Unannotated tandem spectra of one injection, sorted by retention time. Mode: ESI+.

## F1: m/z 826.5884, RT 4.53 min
184.0722 (20)
808.5793 (97)
826.5867 (100)

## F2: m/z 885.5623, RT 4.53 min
184.0730 (14)
267.2089 (5)
285.2176 (7)
341.2443 (4)
341.3022 (10)
583.3141 (3)
624.9677 (2)
625.5175 (76)
780.5494 (83)
798.5593 (57)
807.5739 (4)
808.6013 (2)
825.5811 (4)
826.5511 (3)
827.5897 (5)
867.5945 (6)
882.7405 (2)
885.5501 (100)

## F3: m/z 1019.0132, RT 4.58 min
343.3474 (4)
344.3490 (100)
681.6817 (85)
1019.0125 (18)

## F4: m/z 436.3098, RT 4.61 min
71.0883 (1)
98.9740 (2)
149.0220 (4)
293.1680 (1)
333.1750 (3)
334.1769 (2)
372.2552 (2)
374.2697 (7)
376.2868 (56)
391.2904 (5)
394.2995 (21)
405.7534 (1)
406.2515 (2)
419.1627 (36)
419.3187 (3)
419.3680 (1)
436.3074 (100)

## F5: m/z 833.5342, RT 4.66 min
163.1115 (2)
184.0725 (4)
217.1575 (2)
219.1746 (6)
417.1588 (17)
486.2221 (3)
498.2190 (2)
524.2764 (2)
562.3293 (1)
592.2639 (10)
648.3276 (7)
704.3907 (6)
742.4389 (3)
783.5694 (1)
798.5057 (3)
801.5852 (3)
815.5748 (6)
833.5400 (100)

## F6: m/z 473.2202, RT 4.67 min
147.0206 (11)
147.1173 (4)
165.0310 (4)
210.9916 (3)
229.0016 (4)
305.0331 (5)
335.1783 (2)
361.0955 (12)
361.1901 (4)
417.1593 (100)
473.2238 (46)

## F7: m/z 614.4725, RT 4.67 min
151.0769 (3)
161.1292 (5)
193.0948 (5)
211.0940 (3)
217.1910 (4)
246.1491 (4)
259.2376 (4)
273.2532 (4)
367.3356 (8)
369.3524 (100)
370.3576 (10)
381.1937 (5)
478.3251 (4)
479.3288 (4)
579.3909 (3)
579.4468 (30)
597.4703 (6)
614.4736 (62)

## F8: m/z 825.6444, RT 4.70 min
184.0733 (22)
185.0762 (3)
807.5679 (100)

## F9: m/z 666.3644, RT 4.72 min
433.1496 (2)
453.1211 (3)
463.3393 (2)
481.3561 (1)
491.3659 (5)
509.1832 (11)
531.3965 (3)
565.2368 (3)
565.2572 (2)
613.4771 (7)
621.3053 (67)
631.4839 (6)
666.3666 (100)

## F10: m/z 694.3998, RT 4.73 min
74.0988 (11)
184.0789 (1)
271.2038 (1)
369.3575 (2)
407.2463 (1)
509.1935 (3)
565.2405 (1)
565.2539 (1)
579.5319 (17)
621.2705 (1)
621.2968 (6)
621.3197 (6)
621.3644 (1)
622.3080 (2)
692.1561 (2)
694.3970 (100)

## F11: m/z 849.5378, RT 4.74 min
184.0725 (19)
185.0777 (3)
219.1748 (8)
410.1786 (2)
534.1816 (3)
590.2443 (5)
622.3041 (3)
646.3065 (5)
814.5056 (3)
831.5667 (100)

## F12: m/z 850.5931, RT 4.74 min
184.0731 (18)
219.1731 (2)
230.2472 (6)
573.4813 (3)
832.5781 (87)
850.5861 (100)

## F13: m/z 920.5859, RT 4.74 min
267.2100 (2)
341.3042 (10)
625.5167 (100)
643.5271 (4)
885.5455 (38)
890.4858 (2)
903.5316 (2)
920.5851 (15)

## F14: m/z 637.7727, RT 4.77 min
215.1424 (3)
223.0514 (7)
271.2049 (6)
279.1146 (8)
335.1763 (10)
397.0589 (3)
453.1215 (13)
509.1834 (39)
565.2457 (33)
621.3064 (100)

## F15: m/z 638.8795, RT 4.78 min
215.1428 (6)
223.0516 (18)
241.0617 (3)
271.2051 (14)
279.1144 (20)
297.1248 (4)
335.1767 (22)
336.1801 (4)
397.0585 (7)
433.1525 (4)
453.1212 (30)
454.1257 (6)
509.1827 (84)
510.1865 (24)
565.2452 (59)
566.2496 (23)
621.3058 (100)
622.3113 (78)

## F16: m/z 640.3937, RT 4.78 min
223.0516 (4)
224.0546 (3)
272.2084 (3)
279.1137 (3)
280.1173 (4)
335.1761 (3)
336.1795 (5)
337.1826 (4)
454.1240 (7)
455.1273 (8)
509.1833 (4)
510.1870 (19)
511.1894 (30)
566.2485 (10)
567.2508 (32)
621.3059 (2)
622.3104 (7)
623.3115 (100)

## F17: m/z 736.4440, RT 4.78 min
116.1083 (1)
116.1439 (64)
184.0738 (2)
383.3384 (5)
384.3325 (3)
621.2932 (4)
621.3235 (8)
623.3090 (17)
701.4204 (2)
719.5146 (6)
736.4392 (100)

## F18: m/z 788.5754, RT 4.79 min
184.0723 (23)
621.3073 (2)
770.5657 (100)
788.5756 (65)

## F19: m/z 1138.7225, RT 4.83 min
509.1830 (3)
565.2449 (6)
621.3075 (100)
638.3344 (55)
1138.7173 (18)

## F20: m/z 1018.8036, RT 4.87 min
369.3501 (100)
397.2917 (2)
398.2908 (2)
501.3877 (11)
518.4168 (14)
621.3057 (5)
638.3286 (3)
1018.7984 (19)

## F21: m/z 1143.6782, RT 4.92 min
523.3756 (21)
643.2905 (71)
1143.6736 (100)

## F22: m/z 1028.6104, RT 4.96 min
149.0231 (4)
279.1586 (2)
391.2828 (30)
509.1827 (2)
565.2459 (7)
621.3081 (100)
638.3333 (33)
1028.6123 (28)

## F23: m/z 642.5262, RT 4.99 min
105.0707 (14)
313.2734 (3)
351.2524 (2)
385.2946 (6)
467.3714 (4)
505.3519 (7)
507.4022 (4)
519.3314 (3)
589.4810 (6)
607.4894 (2)
625.4076 (100)
642.5247 (6)

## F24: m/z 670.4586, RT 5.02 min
105.0686 (7)
119.0862 (15)
239.2386 (6)
369.3533 (100)
370.3622 (5)
385.2917 (22)
501.3546 (6)
519.3658 (18)
617.4975 (20)
625.3979 (9)
625.4120 (8)
625.4326 (7)
635.4636 (27)
635.4913 (8)
635.5355 (8)
653.4166 (12)
653.4456 (14)
653.4704 (54)

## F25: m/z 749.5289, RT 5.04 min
184.0744 (2)
331.1873 (2)
349.2027 (2)
367.3346 (3)
369.3511 (7)
383.3285 (63)
384.3354 (7)
413.2765 (1)
713.5121 (2)
714.4741 (2)
731.4906 (3)
731.5290 (5)
732.5432 (3)
749.5317 (100)

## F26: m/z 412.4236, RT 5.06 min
55.0555 (3)
59.0626 (66)
88.1121 (5)
129.1349 (7)
149.0251 (18)
219.0604 (6)
241.2127 (10)
249.0725 (10)
354.3788 (4)
359.1853 (12)
377.3351 (32)
377.3780 (8)
395.2369 (13)
395.2607 (17)
395.3169 (9)
395.3886 (100)
403.2697 (17)
412.4193 (77)

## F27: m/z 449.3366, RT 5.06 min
59.0627 (100)
408.3802 (2)
426.3698 (3)
449.3320 (85)

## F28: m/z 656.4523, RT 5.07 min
59.0637 (4)
119.0870 (24)
309.0409 (8)
367.3411 (12)
369.3437 (25)
369.3686 (4)
371.2888 (10)
587.4573 (2)
589.4647 (22)
597.3854 (11)
621.4553 (3)
621.4980 (11)
639.2981 (5)
639.4233 (100)
639.5140 (8)
656.4467 (43)

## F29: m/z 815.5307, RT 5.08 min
163.1139 (4)
184.0722 (15)
185.0769 (5)
219.1745 (100)
233.1523 (5)
353.2331 (5)
362.1692 (8)
369.3397 (5)
370.3507 (4)
413.2628 (15)
580.3234 (5)
580.3433 (10)
630.3088 (7)
658.3892 (8)
686.3802 (18)
714.4429 (6)
797.5856 (69)
798.5039 (47)

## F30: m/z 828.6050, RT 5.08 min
184.0733 (18)
185.0770 (3)
810.5876 (100)
828.5994 (80)

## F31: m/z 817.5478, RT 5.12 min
163.1122 (4)
179.1068 (4)
184.0724 (3)
219.1738 (15)
308.1249 (1)
346.1747 (1)
364.1860 (4)
470.2259 (7)
526.2899 (7)
576.2651 (5)
582.3553 (2)
632.3290 (12)
688.3915 (36)
744.4553 (16)
757.5517 (2)
799.6034 (2)
800.5192 (11)
817.5508 (100)

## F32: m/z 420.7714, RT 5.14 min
86.0985 (5)
124.9986 (3)
149.0211 (4)
150.0276 (5)
163.0125 (3)
163.0472 (3)
181.0269 (3)
275.0151 (6)
311.3002 (8)
317.1797 (100)
323.2107 (4)
335.1853 (30)
351.1716 (3)
367.3384 (4)
385.3426 (11)
402.3579 (5)
411.7683 (14)
420.7753 (35)

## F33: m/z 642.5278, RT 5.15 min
227.1216 (4)
229.1389 (4)
239.2361 (3)
269.1811 (5)
277.2172 (5)
295.2200 (3)
313.2750 (37)
351.2529 (12)
369.3512 (8)
411.3416 (6)
467.3711 (73)
507.4008 (100)
589.4817 (66)
607.4906 (25)
624.5198 (3)
625.3987 (9)
625.4644 (4)
642.5269 (83)

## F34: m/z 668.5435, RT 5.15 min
227.1328 (10)
307.1098 (5)
339.2906 (24)
351.2551 (12)
363.1684 (17)
369.3645 (6)
383.3236 (5)
419.2336 (15)
437.3562 (5)
475.2926 (4)
493.3873 (38)
517.4229 (8)
533.4165 (57)
615.4927 (64)
627.2966 (6)
633.5035 (37)
651.3781 (100)
668.5435 (97)

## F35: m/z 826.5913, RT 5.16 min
184.0735 (19)
643.5146 (2)
767.5050 (5)
808.5812 (100)
826.5881 (70)

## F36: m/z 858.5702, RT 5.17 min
59.0632 (1)
184.0731 (11)
369.3390 (1)
799.5204 (1)
800.5745 (18)
826.5998 (1)
832.5582 (1)
840.5476 (24)
858.5667 (100)

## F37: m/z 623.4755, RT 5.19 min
59.0622 (4)
255.0882 (3)
369.3510 (2)
382.0783 (4)
437.1297 (6)
438.1291 (3)
493.1826 (2)
493.1961 (3)
494.1870 (8)
494.2036 (4)
494.2230 (2)
511.1747 (8)
549.2654 (2)
550.2609 (12)
605.4774 (3)
606.3166 (59)
606.4623 (2)
623.4759 (100)

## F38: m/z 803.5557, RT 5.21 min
184.0735 (19)
185.0760 (4)
785.5839 (100)

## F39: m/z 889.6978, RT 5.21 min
184.0721 (15)
612.4990 (4)
706.4927 (2)
784.5798 (100)
785.5665 (3)
785.5898 (3)
802.5901 (91)
830.4839 (7)
889.7012 (6)

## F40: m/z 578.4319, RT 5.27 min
59.0635 (14)
159.1012 (4)
159.1136 (3)
259.1681 (3)
367.3343 (21)
367.3613 (4)
369.3618 (6)
384.3340 (14)
385.3447 (29)
518.4168 (5)
537.3806 (28)
543.4304 (17)
543.4662 (14)
578.4340 (100)

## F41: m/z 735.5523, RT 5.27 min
161.1327 (4)
184.0752 (4)
328.0812 (2)
331.1800 (3)
349.2014 (4)
353.2253 (2)
367.2079 (11)
367.2396 (2)
367.3299 (6)
369.3531 (36)
383.3265 (14)
384.3380 (4)
385.3440 (2)
700.5158 (3)
700.5404 (2)
717.5229 (5)
717.5503 (7)
735.5473 (100)

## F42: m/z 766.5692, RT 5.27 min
184.0729 (15)
331.1945 (4)
349.2002 (4)
367.3325 (14)
369.3495 (33)
383.3285 (100)
384.3284 (5)
390.2764 (7)
437.3195 (5)
605.4757 (6)
615.5077 (7)
706.5372 (5)
706.5709 (6)
713.5032 (13)
731.5221 (30)
748.5155 (10)
748.5484 (14)
749.5330 (55)

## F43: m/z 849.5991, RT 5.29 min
184.0741 (3)
665.5039 (11)
666.5093 (56)
789.4973 (9)
790.5060 (100)
790.5678 (4)
831.5823 (3)
846.8748 (3)

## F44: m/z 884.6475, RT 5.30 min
184.0722 (14)
808.5789 (100)
826.5912 (63)
866.5702 (5)

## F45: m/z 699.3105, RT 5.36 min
184.0724 (11)
291.2290 (5)
337.2739 (28)
369.3542 (10)
370.3506 (17)
381.3110 (6)
383.3267 (100)
384.2565 (6)
639.3768 (10)
646.4875 (33)
654.4280 (9)
657.1603 (11)
657.3906 (20)
664.4453 (5)
664.4813 (14)
664.5054 (39)
681.5231 (19)
682.3935 (64)

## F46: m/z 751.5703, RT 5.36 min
163.0768 (4)
184.0736 (7)
333.2011 (4)
365.1972 (4)
367.3409 (8)
369.3491 (20)
370.3539 (5)
377.0902 (4)
383.3303 (100)
384.3218 (5)
384.3374 (15)
385.3400 (6)
698.5341 (6)
715.5192 (10)
716.4797 (4)
716.5346 (6)
733.5449 (17)
734.5384 (11)

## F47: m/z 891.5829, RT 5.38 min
163.1104 (2)
217.1584 (4)
219.1738 (25)
307.1160 (3)
362.1709 (5)
524.2737 (4)
525.2788 (3)
564.3395 (11)
581.3491 (2)
596.3839 (2)
631.3304 (3)
632.3315 (4)
687.3806 (3)
743.4423 (11)
743.4777 (3)
782.5053 (6)
799.5101 (29)
891.5790 (100)

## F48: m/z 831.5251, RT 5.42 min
163.1116 (1)
184.0727 (11)
185.0757 (3)
186.0747 (2)
219.1727 (6)
350.1711 (2)
378.1696 (2)
568.3382 (3)
660.3973 (1)
772.4918 (2)
772.5294 (7)
773.5205 (1)
778.5766 (2)
786.4982 (26)
800.5750 (2)
811.5991 (3)
813.6029 (49)
831.5324 (100)

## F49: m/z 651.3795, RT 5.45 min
159.0776 (4)
215.1489 (4)
261.2190 (2)
283.0894 (3)
336.2626 (4)
337.2776 (3)
338.2756 (5)
369.3478 (7)
518.3978 (3)
595.3085 (14)
598.4937 (11)
616.4998 (100)
621.3657 (4)
633.5197 (4)
651.3819 (26)

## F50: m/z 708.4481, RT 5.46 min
59.0632 (1)
88.1132 (16)
184.0753 (2)
341.2988 (1)
370.3540 (1)
383.3248 (1)
384.3354 (1)
621.3496 (12)
648.4393 (1)
690.3851 (1)
690.5742 (2)
691.3444 (3)
691.4922 (3)
708.4375 (100)

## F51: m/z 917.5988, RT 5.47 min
217.1571 (5)
219.1744 (30)
306.1097 (3)
468.2104 (5)
470.3697 (7)
471.3654 (5)
519.1918 (4)
524.2742 (19)
552.3369 (7)
575.2605 (7)
630.3235 (4)
631.3275 (16)
686.3846 (4)
687.3844 (7)
759.4619 (3)
770.4995 (11)
826.4935 (9)
917.5925 (100)

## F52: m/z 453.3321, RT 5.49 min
88.0748 (1)
88.1139 (5)
187.0353 (29)
239.1450 (1)
417.3726 (1)
435.3346 (4)
435.3751 (14)
436.3702 (2)
453.3308 (100)

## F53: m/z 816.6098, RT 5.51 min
184.0734 (19)
219.1733 (3)
220.1809 (3)
798.5944 (100)

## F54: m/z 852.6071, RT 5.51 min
184.0730 (17)
834.5947 (91)
852.6027 (100)

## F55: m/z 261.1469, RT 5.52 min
98.9763 (100)
99.9774 (11)
99.9869 (3)
140.0011 (11)
141.0127 (11)
158.9942 (34)
159.0384 (10)
159.0480 (8)
160.0057 (19)
160.0310 (27)
163.1474 (4)
201.0541 (26)
226.1717 (18)

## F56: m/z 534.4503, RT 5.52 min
88.1135 (100)
103.0878 (3)
165.0729 (3)
363.1630 (5)
383.3765 (12)
413.0962 (5)
454.3729 (6)
457.1268 (6)
534.4548 (61)

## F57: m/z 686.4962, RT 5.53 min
147.1198 (3)
149.1357 (3)
161.1296 (2)
175.1488 (4)
217.1972 (3)
247.2442 (3)
259.2412 (3)
301.1232 (4)
343.0131 (3)
369.3495 (100)
429.3658 (4)
431.0913 (3)
626.4113 (15)
633.4470 (3)
644.3838 (5)
651.4641 (17)
651.5114 (6)
686.4980 (35)

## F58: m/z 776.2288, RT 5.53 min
184.0751 (2)
223.0638 (6)
266.9998 (4)
281.0501 (12)
297.0828 (6)
299.0605 (4)
341.0162 (15)
355.0694 (39)
359.0263 (3)
371.0997 (44)
389.1123 (3)
415.0361 (3)
429.0869 (20)
445.1182 (23)
503.1047 (16)
519.1389 (5)
741.1951 (14)
776.2299 (100)

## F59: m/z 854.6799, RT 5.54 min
113.1337 (2)
149.0236 (14)
167.0336 (5)
184.0727 (11)
261.1458 (3)
279.1599 (7)
289.1813 (2)
391.2832 (100)
408.3102 (5)
429.3718 (28)
447.3459 (21)
836.6093 (58)
837.5988 (2)

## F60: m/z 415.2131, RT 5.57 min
88.1133 (26)
119.0834 (36)
155.0670 (17)
293.1754 (8)
302.1394 (32)
303.0764 (37)
303.0963 (24)
319.1878 (100)
320.1993 (88)
326.9640 (8)
337.1974 (26)
355.2648 (35)
364.2513 (80)
364.7590 (9)
391.2173 (9)

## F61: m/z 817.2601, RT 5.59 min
59.0625 (9)
179.1071 (17)
184.0747 (21)
185.0802 (3)
219.1734 (25)
220.1747 (6)
370.3559 (3)
470.2237 (4)
582.3550 (4)
632.3290 (4)
688.3737 (13)
730.5273 (22)
744.4329 (5)
798.5935 (9)
799.5972 (62)
800.5049 (9)
800.5297 (21)
817.2486 (100)

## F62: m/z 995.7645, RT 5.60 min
469.3274 (23)
469.3503 (2)
469.3654 (13)
549.3875 (100)
611.4763 (3)
613.5046 (22)
888.6573 (7)
933.4528 (13)
960.6573 (21)

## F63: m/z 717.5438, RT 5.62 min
184.0738 (20)
317.2040 (3)
349.1677 (3)
369.3506 (3)
383.3293 (100)
384.3381 (2)
385.3414 (3)
681.5098 (4)
682.5631 (3)
699.5214 (4)

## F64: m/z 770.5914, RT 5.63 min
349.2047 (4)
365.3187 (3)
367.2085 (7)
367.3361 (41)
369.3513 (38)
370.3541 (6)
383.3305 (7)
384.3387 (5)
385.2238 (2)
385.3396 (6)
699.5342 (7)
711.4158 (2)
712.5343 (2)
717.5469 (13)
735.5518 (14)
752.5697 (4)
753.5542 (11)
770.5823 (100)

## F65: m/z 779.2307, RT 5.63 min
184.0737 (13)
281.0510 (10)
355.0673 (9)
356.0730 (12)
357.0681 (32)
358.0635 (18)
371.1125 (9)
372.0962 (14)
373.0965 (10)
374.1090 (9)
429.0911 (6)
430.0910 (10)
431.0833 (6)
447.1194 (17)
448.1146 (10)
744.1746 (17)
744.2078 (9)
779.2260 (100)

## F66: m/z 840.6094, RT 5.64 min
184.0730 (12)
449.3391 (2)
782.5361 (1)
822.5895 (64)
823.5730 (1)
840.5977 (100)

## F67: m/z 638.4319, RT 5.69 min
88.1129 (14)
223.0518 (3)
271.2052 (4)
279.1159 (3)
335.1812 (4)
453.1180 (3)
509.1834 (19)
565.2458 (10)
621.3057 (100)
638.4294 (59)

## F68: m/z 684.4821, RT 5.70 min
119.0870 (28)
335.2552 (4)
341.0121 (10)
369.3490 (17)
383.2436 (6)
429.0799 (7)
429.0998 (7)
495.3997 (20)
546.2748 (6)
587.4498 (6)
615.4980 (13)
643.2793 (13)
643.3058 (6)
649.4807 (15)
649.5076 (7)
667.4580 (100)
667.4964 (3)
684.4772 (51)

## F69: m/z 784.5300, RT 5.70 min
184.0735 (16)
203.1425 (2)
219.1743 (100)
247.0968 (3)
367.3334 (3)
369.3519 (39)
381.1876 (6)
383.3274 (3)
399.1971 (3)
604.2971 (2)
728.4499 (3)
749.5306 (7)
749.5641 (3)
766.5607 (4)
767.5128 (3)
767.5287 (3)
767.5446 (2)
767.5603 (3)

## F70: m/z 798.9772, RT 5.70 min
149.0245 (27)
167.0340 (9)
184.0731 (14)
219.1821 (3)
261.1454 (4)
279.1592 (12)
367.3366 (4)
369.3507 (5)
391.2835 (100)
408.3135 (2)
465.2801 (3)
483.3723 (8)
605.4700 (4)
745.6193 (2)
763.5652 (8)
763.5900 (3)
780.5759 (33)
781.6112 (4)

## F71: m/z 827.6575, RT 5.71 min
184.0733 (25)
185.0765 (3)
809.5847 (100)

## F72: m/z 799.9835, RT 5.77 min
113.1325 (5)
149.0230 (40)
150.0271 (9)
167.0352 (13)
184.0730 (39)
219.1738 (13)
261.1443 (5)
279.1594 (11)
280.1638 (5)
369.3537 (8)
370.3533 (7)
391.2820 (100)
392.2876 (88)
756.5444 (13)
764.5843 (10)
770.0330 (5)
781.5553 (30)
781.5995 (8)

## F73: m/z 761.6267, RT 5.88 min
184.0725 (23)
703.5696 (100)
761.6191 (15)

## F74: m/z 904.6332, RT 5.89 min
341.3047 (5)
627.5320 (100)
887.5605 (16)

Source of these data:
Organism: Rattus norvegicus
Material: plasma
Time: 52 weeks of diet
Feeding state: Fast
Treatment: caloric restriction 40%
Method: reversed phase LC-QTOF
Genotype: low capacity runner
Project: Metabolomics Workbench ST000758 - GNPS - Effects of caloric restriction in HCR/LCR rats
